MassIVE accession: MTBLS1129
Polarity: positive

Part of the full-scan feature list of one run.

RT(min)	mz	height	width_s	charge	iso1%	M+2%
3.36	555.252	2.7e4	2	2	58	-
3.37	340.154	3.3e4	2	-	-	-
3.44	637.865	1.5e5	2	2	70	-
3.47	474.359	3.3e5	2	1	24	3
3.48	97.992	5.8e4	246	-	-	-
3.52	214.917	1.1e6	1	1	4	-
3.52	84.959	9.9e5	1	-	-	-
3.52	186.922	2.2e5	1	-	-	-
3.52	344.876	2.1e5	1	-	-	-
3.52	232.927	1.0e5	2	-	-	-
3.52	279.093	6.7e4	1	-	-	-
3.52	298.042	5.8e4	1	-	-	-
3.52	241.977	3.1e4	2	-	-	-
3.52	362.886	3.0e4	2	-	-	-
3.54	218.212	8.1e4	2	1	11	-
3.55	712.048	3.3e4	3	3	115	-
3.57	779.402	2.9e4	2	3	140	-
3.62	430.331	2.2e6	2	1	24	2
3.62	430.544	1.1e5	2	1	24	-
3.62	430.709	3.7e4	2	1	35	-
3.62	233.077	1.4e5	3	1	10	-
3.64	736.398	5.6e4	2	2	48	-
3.64	736.653	4.8e4	2	-	-	-
3.64	736.149	3.2e4	2	1	36	-
3.72	857.458	4.1e4	2	3	148	-
3.73	595.348	2.6e4	2	1	33	-
3.83	872.226	3.4e4	2	-	-	-
3.83	871.971	3.2e4	2	1	16	-
3.83	430.331	1.1e5	2	1	24	-
3.91	428.318	2.8e5	2	1	23	3
3.91	414.336	1.6e5	2	1	22	3
4.01	214.917	1.1e6	1	-	-	-
4.01	84.959	1.0e6	1	-	-	-
4.01	186.922	2.1e5	2	-	-	-
4.01	344.876	1.9e5	1	-	-	-
4.01	232.927	9.4e4	1	-	-	-
4.01	279.093	5.7e4	1	-	-	-
4.01	298.042	5.0e4	2	-	-	-
4.01	241.977	3.0e4	3	-	-	-
4.01	362.887	2.8e4	2	-	-	-
4.26	246.244	1.7e5	2	-	-	-
4.27	435.167	1.0e5	2	1	16	48
4.27	187.127	5.1e4	2	-	-	-
4.27	481.142	3.0e4	3	1	19	10
4.27	479.141	2.9e4	3	-	-	-
4.29	398.342	6.4e4	2	1	23	-
4.32	261.110	7.2e4	3	-	-	-
4.39	261.110	1.9e5	3	1	11	-
4.40	246.151	2.6e4	4	1	12	-
4.51	214.917	1.1e6	1	-	-	-
4.51	84.958	1.0e6	1	-	-	-
4.51	344.876	1.9e5	2	-	-	-
4.51	232.927	9.5e4	2	-	-	-
4.51	279.092	5.1e4	1	1	13	-
4.51	298.042	4.5e4	1	-	-	-
4.51	362.886	2.7e4	2	-	-	-
4.66	158.154	1.2e5	3	1	9	-
4.69	130.967	3.2e4	185	-	-	-
4.71	225.195	3.0e4	3	-	-	-
4.80	142.977	4.3e4	262	-	-	-
4.89	275.277	6.2e4	2	1	9	-
4.90	299.183	3.8e4	3	1	12	-
4.95	290.269	1.1e5	2	1	15	-
4.97	616.175	5.0e4	3	1	34	8
5.01	214.917	1.1e6	1	-	-	-
5.01	84.958	1.0e6	1	-	-	-
5.01	344.876	2.0e5	1	-	-	-
5.01	232.927	9.5e4	1	-	-	-
5.01	279.093	5.2e4	1	-	-	-
5.01	298.042	4.3e4	1	-	-	-
5.01	88.951	2.8e4	2	-	-	-
5.02	125.987	2.1e5	246	-	-	-
5.08	443.233	3.3e4	2	1	23	-
5.11	242.285	2.4e5	2	1	12	-
5.21	230.249	3.3e4	2	1	14	-
5.31	280.263	4.9e4	2	1	19	-
5.32	387.322	5.7e4	2	1	20	3
5.43	429.369	2.6e4	3	1	26	-
5.45	459.247	6.3e5	3	1	19	2
5.45	475.221	1.4e5	3	1	19	7
5.45	459.465	2.8e4	2	1	6	-
5.45	238.109	2.8e4	3	-	-	-
5.47	288.200	2.8e4	3	1	16	5
5.47	413.337	7.5e4	3	1	22	3
5.49	302.305	4.3e4	2	1	19	-
5.51	214.917	1.0e6	1	-	-	-
5.51	84.959	9.1e5	1	-	-	-
5.51	474.836	2.2e5	3	-	-	-
5.51	186.922	1.9e5	3	-	-	-
5.51	344.876	1.8e5	2	-	-	-
5.51	232.928	9.4e4	1	-	-	-
5.51	298.041	3.8e4	1	-	-	-
5.51	362.886	2.6e4	2	-	-	-
5.52	158.027	3.1e4	437	-	-	-
5.57	288.200	3.6e4	3	1	15	5
5.61	354.285	8.7e4	3	1	16	2
5.61	359.243	8.2e4	3	1	15	-
5.62	337.105	1.5e5	3	1	14	2
5.71	282.281	3.0e5	2	1	16	-
5.71	300.288	2.8e4	3	1	21	4
5.73	289.139	3.0e4	3	1	15	-
5.80	494.322	3.7e4	4	1	22	5
5.84	299.218	6.2e4	3	1	13	2
5.91	520.340	4.8e4	3	1	23	5
5.98	196.170	1.2e5	286	-	-	-
5.99	478.293	1.1e5	3	1	20	3
5.99	502.293	5.3e4	3	1	22	-
6.01	214.917	1.1e6	1	-	-	-
6.01	84.958	9.0e5	1	-	-	-
6.01	344.876	1.9e5	3	-	-	-
6.01	232.927	9.6e4	2	-	-	-
6.01	279.093	5.7e4	1	-	-	-
6.01	298.043	4.1e4	2	-	-	-
6.01	88.951	2.8e4	1	-	-	-
6.01	362.885	2.8e4	2	-	-	-
6.02	544.340	1.3e5	3	1	24	4
6.02	542.319	5.4e4	3	1	24	-
6.02	291.650	2.8e4	4	2	33	-
6.02	520.341	7.0e5	3	1	21	2
6.02	104.108	9.7e4	4	1	5	-
6.02	520.570	3.0e4	2	1	6	-
6.02	280.150	3.0e4	3	2	20	-
6.10	424.342	4.1e4	3	1	25	-
6.16	279.233	3.1e4	4	1	20	-
6.17	496.339	3.0e5	3	1	20	3
6.17	267.651	4.8e4	3	2	25	-
6.17	104.107	4.1e4	3	1	6	-
6.17	518.322	2.8e4	3	1	24	-
6.26	269.207	7.0e4	3	1	14	-
6.26	752.514	6.2e4	3	1	35	9
6.27	313.236	2.7e5	3	1	13	2
6.27	357.260	4.4e4	3	1	16	-
6.27	713.442	3.2e4	3	1	34	10
6.28	454.294	3.4e5	3	1	17	2
6.28	708.487	1.7e5	3	1	30	6
6.28	246.623	3.7e4	3	-	-	-
6.28	476.274	3.2e4	3	1	22	-
6.28	436.282	3.0e4	3	1	22	-
6.29	664.462	2.9e5	3	1	27	5
6.29	669.415	5.2e4	4	1	31	7
6.31	496.342	3.3e6	3	1	25	3
6.31	518.322	8.1e5	3	1	17	2
6.31	267.648	5.4e5	3	2	20	-
6.31	496.567	1.9e5	3	1	19	-
6.31	580.292	1.0e5	3	-	-	-
6.31	496.745	7.1e4	3	1	24	-
6.31	515.313	6.9e4	2	2	51	-
6.31	496.854	4.7e4	3	1	48	-
6.31	534.294	4.0e4	3	1	23	10
6.31	459.246	3.4e4	3	1	22	-
6.31	518.555	2.9e4	2	-	-	-
6.31	597.281	2.6e4	3	1	28	6
6.31	268.656	2.6e4	3	-	-	-
6.31	625.389	7.8e4	3	1	27	6
6.31	276.650	4.7e4	4	2	30	-
6.31	309.623	3.9e4	4	2	31	-
6.31	478.328	3.3e4	3	1	24	-
6.32	620.436	4.1e5	3	1	27	4
6.32	104.108	1.5e5	5	1	5	-
6.32	480.307	5.2e4	3	1	22	4
6.32	339.288	3.3e4	3	1	19	-
6.33	576.414	5.1e5	3	1	25	4
6.33	581.362	1.0e5	4	1	26	4
6.34	400.342	1.6e5	3	1	22	-
6.34	522.355	8.6e4	3	1	23	4
6.35	532.383	4.6e5	3	1	23	3
6.35	537.338	1.4e5	4	1	25	4
6.36	471.331	2.9e4	4	-	-	-
6.36	488.357	2.7e5	4	1	21	3
6.36	493.313	2.2e5	3	1	21	3
6.36	421.232	6.4e4	3	1	18	3
6.37	449.288	2.2e5	3	1	20	3
6.37	405.261	2.4e5	3	1	17	3
6.37	444.332	1.2e5	4	1	23	4
6.37	472.360	3.7e4	4	1	25	5
6.37	427.306	3.7e4	4	-	-	-
6.37	428.334	2.9e4	5	1	28	-
6.37	383.278	2.6e4	5	-	-	-
6.38	361.235	1.5e5	3	1	17	2
6.44	518.257	5.1e4	3	1	20	-
6.44	480.310	1.2e6	3	1	17	-
6.44	502.291	8.4e4	3	1	21	-
6.44	259.631	8.3e4	3	2	24	-
6.44	475.212	6.7e4	3	-	-	-
6.44	462.297	5.0e4	3	1	22	4
6.44	339.287	4.9e4	3	1	20	-
6.44	480.530	4.8e4	3	1	7	-
6.45	426.359	1.2e5	3	1	22	-
6.46	544.337	4.3e5	3	1	19	3
6.47	522.355	1.5e6	3	1	18	2
6.47	280.657	1.7e5	3	2	26	-
6.47	522.589	5.9e4	3	1	10	-
6.47	606.306	2.8e4	3	1	30	7
6.47	438.297	1.3e6	3	1	15	2
6.47	438.511	5.4e4	3	1	9	-
6.47	476.244	3.8e4	3	1	19	-
6.47	433.201	3.6e4	3	1	18	-
6.48	104.108	1.0e5	5	1	5	-
6.48	238.627	7.0e4	3	2	20	-
6.48	460.280	6.6e4	3	1	19	-
6.48	482.362	4.1e4	3	1	24	4
6.51	214.917	1.1e6	1	-	-	-
6.51	84.958	9.3e5	1	-	-	-
6.51	344.876	1.8e5	2	-	-	-
6.51	279.093	5.6e4	1	1	19	-
6.51	298.042	3.7e4	2	-	-	-
6.54	383.206	2.3e5	3	1	14	2
6.62	464.315	5.2e5	3	1	17	4
6.62	459.219	2.8e4	4	1	18	-
6.63	486.295	3.2e4	4	1	22	-
6.63	251.632	2.7e4	5	-	-	-
6.64	368.352	4.0e4	3	1	29	6
6.67	510.354	3.4e4	4	1	23	4
6.70	327.252	3.0e5	3	1	14	2
6.70	305.267	2.7e4	3	1	18	-
6.70	350.325	2.7e4	3	1	19	-
6.70	283.223	1.0e5	3	1	14	-
6.71	371.272	3.7e4	5	-	-	-
6.83	428.373	6.5e4	3	1	24	9
6.84	452.313	4.1e4	4	1	22	-
6.88	482.325	3.0e4	3	1	25	-
6.90	524.372	5.0e4	3	1	23	4
6.99	387.205	4.5e4	3	1	17	-
7.00	285.241	9.7e4	3	1	16	2
7.00	425.215	2.3e5	3	1	15	-
7.01	214.917	1.0e6	1	-	-	-
7.01	84.958	8.9e5	1	-	-	-
7.02	482.326	7.9e5	4	1	18	2
7.02	504.307	9.2e4	4	1	19	-
7.02	464.314	5.3e4	4	1	22	-
7.02	341.303	3.9e4	4	1	22	-
7.02	260.641	3.7e4	3	-	-	-
7.02	482.546	3.7e4	3	1	6	-
7.05	546.353	1.9e5	3	1	20	3
7.05	524.372	1.0e6	3	1	22	3
7.05	281.662	6.7e4	4	2	26	-
7.05	524.603	4.5e4	3	1	7	-
7.06	104.106	7.9e4	4	1	5	-
7.13	508.341	2.9e4	4	1	25	4
7.14	425.266	6.1e4	3	1	24	-
7.14	403.283	2.7e4	3	1	26	-
7.14	413.221	8.3e4	3	1	20	5
7.14	329.269	7.9e4	3	1	17	2
7.14	184.110	6.2e4	3	2	20	-
7.14	219.210	3.0e4	3	1	16	-
7.14	348.241	2.9e4	3	2	42	-
7.15	311.258	1.1e5	3	1	16	3
7.15	237.219	6.7e4	3	1	16	-
7.15	351.250	3.1e4	3	1	18	-
7.15	550.387	2.6e4	4	1	25	-
7.20	303.231	1.0e5	3	1	17	-
7.20	341.178	2.7e4	3	1	21	-
7.22	252.643	2.6e4	5	-	-	-
7.22	466.332	1.2e6	4	1	17	4
7.22	488.312	9.9e4	3	1	20	7
7.22	466.549	5.5e4	3	1	8	-
7.22	337.273	3.2e4	3	1	22	-
7.28	279.233	4.9e5	3	1	14	-
7.28	317.180	9.3e4	3	1	16	-
7.28	335.153	4.6e4	3	-	-	-
7.28	261.219	3.2e4	3	1	20	-
7.32	337.274	2.6e5	3	1	18	3
7.32	245.227	1.2e5	3	1	16	4
7.32	197.121	1.2e5	4	2	20	-
7.32	355.283	1.1e5	3	1	19	3
7.32	374.258	9.3e4	3	2	42	-
7.32	319.195	2.7e4	4	1	21	-
7.33	263.237	2.5e5	3	1	15	-
7.33	377.265	2.0e5	3	1	17	2
7.33	439.236	1.0e5	4	1	21	4
7.40	735.418	4.9e4	3	1	40	12
7.45	367.191	7.0e4	3	1	18	-
7.45	373.214	3.6e4	4	1	22	-
7.46	373.210	4.0e4	3	1	20	-
7.46	329.246	2.6e5	3	1	19	2
7.48	305.247	4.6e4	3	1	19	-
7.51	84.958	8.7e5	1	-	-	-
7.51	385.169	7.2e4	1	-	-	-
7.53	352.177	2.9e4	4	1	20	38
7.54	237.222	1.3e5	3	1	15	-
7.54	311.151	3.1e4	3	1	22	36
7.54	219.210	4.0e4	3	-	-	-
7.55	735.398	5.6e5	3	1	34	11
7.55	742.501	2.3e5	2	1	37	8
7.56	719.427	3.8e6	3	1	43	8
7.56	714.469	4.1e5	2	1	31	6
7.56	473.193	2.5e5	3	1	18	3
7.56	719.696	1.8e5	3	1	21	3
7.56	307.128	7.7e4	3	1	16	-
7.56	719.910	6.3e4	3	1	20	-
7.56	720.044	4.5e4	2	-	-	-
7.56	741.405	4.6e4	3	-	-	-
7.58	305.248	2.3e6	3	1	15	1
7.58	717.409	2.5e5	2	1	36	-
7.58	343.196	1.1e5	3	1	17	3
7.58	269.227	6.9e4	3	-	-	-
7.58	221.154	3.4e4	3	1	14	-
7.58	361.169	1.2e5	3	1	19	34
7.58	349.211	1.0e5	4	1	17	2
7.58	305.562	3.7e4	3	1	15	-
7.59	287.239	1.9e5	3	1	18	2
7.59	270.279	2.7e4	3	1	17	-
7.59	368.424	6.2e4	4	1	23	3
7.61	282.281	3.2e4	4	1	19	-
7.65	331.263	2.4e5	3	1	18	2
7.67	375.225	2.9e4	3	1	21	-
7.68	760.584	4.5e5	46	1	35	6
7.68	703.574	3.6e5	38	1	36	11
7.68	786.600	2.1e5	44	1	33	12
7.68	337.169	1.9e5	5	1	18	35
7.68	758.567	1.3e5	43	1	32	-
7.68	782.565	1.6e6	4	1	36	11
7.68	263.237	1.1e6	3	1	15	-
7.68	725.560	1.1e6	3	1	32	10
7.68	808.583	7.3e5	3	1	38	26
7.68	780.551	4.3e5	4	1	34	-
7.68	245.227	2.8e5	3	1	15	-
7.68	806.564	1.9e5	4	1	32	-
7.68	804.550	1.8e5	4	1	35	-
7.68	832.583	1.5e5	3	1	39	26
7.68	828.549	6.6e4	4	1	39	-
7.68	281.247	6.1e4	3	-	-	-
7.68	782.851	5.5e4	3	1	9	-
7.68	325.212	5.4e4	3	1	17	-
7.68	752.524	4.7e4	4	1	34	-
7.68	850.553	4.4e4	4	1	37	15
7.68	768.579	4.2e4	4	1	34	14
7.68	725.830	3.8e4	3	1	10	-
7.68	319.192	3.8e4	3	1	20	-
7.68	335.166	2.9e4	4	1	20	-
7.68	835.662	2.8e4	3	1	47	21
7.69	756.551	1.1e5	4	1	31	-
7.69	319.195	3.7e4	3	1	21	-
7.69	778.534	6.1e4	4	1	39	-
7.71	339.290	5.9e4	3	1	21	-
7.71	357.299	3.0e4	3	1	21	-
7.73	313.275	1.3e5	3	1	17	2
7.79	282.222	6.2e4	3	1	18	-
7.79	512.503	3.1e4	3	1	30	5
7.82	339.291	3.1e5	3	1	17	2
7.82	357.299	1.8e5	3	1	18	-
7.82	265.253	1.4e5	3	-	-	-
7.82	379.283	1.1e5	3	1	18	3
7.82	247.241	4.1e4	3	1	16	-
7.84	307.264	8.2e4	3	1	18	2
7.85	363.182	2.6e4	3	1	24	36
7.85	198.185	8.0e4	111	1	12	-
7.90	139.989	1.1e5	24	-	-	-
7.90	90.506	4.6e4	24	-	-	-
7.92	141.983	3.7e4	25	1	18	-
7.97	494.362	4.9e4	5	1	24	-
8.00	333.277	3.4e4	3	1	20	-
8.01	125.985	3.6e4	2	-	-	-
8.02	406.328	1.6e5	6	1	18	2
8.02	338.342	9.8e4	5	1	20	3
8.02	675.544	4.4e4	16	1	37	9
8.02	540.535	2.8e4	4	1	36	-
8.04	488.357	3.8e4	77	1	25	5
8.13	697.524	1.5e5	3	1	33	6
8.13	581.364	3.7e4	12	1	28	7
8.14	782.565	2.3e6	3	1	38	10
8.14	725.560	1.3e6	3	1	34	11
8.14	808.582	1.2e6	3	1	40	20
8.14	780.551	7.1e5	3	1	30	-
8.14	806.564	2.8e5	3	1	30	-
8.14	832.579	2.3e5	3	1	35	23
8.14	778.534	2.3e5	3	1	35	-
8.14	756.551	1.8e5	4	1	33	-
8.14	828.550	1.3e5	3	1	37	-
8.14	723.538	9.4e4	3	1	45	-
8.14	782.851	8.5e4	3	1	11	-
8.14	752.522	7.1e4	3	1	35	-
8.14	768.577	5.3e4	3	1	35	-
8.14	850.551	5.2e4	4	1	34	16
8.14	725.830	5.0e4	3	1	12	-
8.14	537.338	4.5e4	22	-	-	-
8.14	265.253	4.5e4	4	1	17	-
8.14	808.867	3.4e4	3	1	6	-
8.14	766.565	2.9e4	4	-	-	-
8.14	794.579	2.9e4	3	1	25	83
8.14	835.661	2.8e4	3	1	48	18
8.14	802.535	2.8e4	1	-	-	-
8.14	666.481	2.6e4	3	1	38	13
8.14	804.550	3.7e5	3	1	38	-
8.14	830.565	1.4e5	3	1	31	-
8.14	493.314	5.4e4	58	1	24	5
8.14	405.261	3.6e4	78	-	-	-
8.14	754.534	3.3e4	3	1	26	-
8.14	625.390	2.7e4	11	1	31	8
8.20	197.172	2.6e4	90	-	-	-
8.21	310.310	3.2e4	11	1	19	-
8.22	196.170	2.3e5	113	-	-	-
8.22	284.295	3.9e4	3	1	18	-
8.22	473.300	3.3e4	3	-	-	-
8.36	664.460	2.6e4	26	-	-	-
8.51	279.093	6.8e4	1	-	-	-
8.51	605.438	3.6e4	3	1	33	-
8.51	600.482	2.8e4	4	1	37	6
8.52	561.412	4.2e4	3	1	30	6
8.52	517.386	3.2e4	4	1	29	6
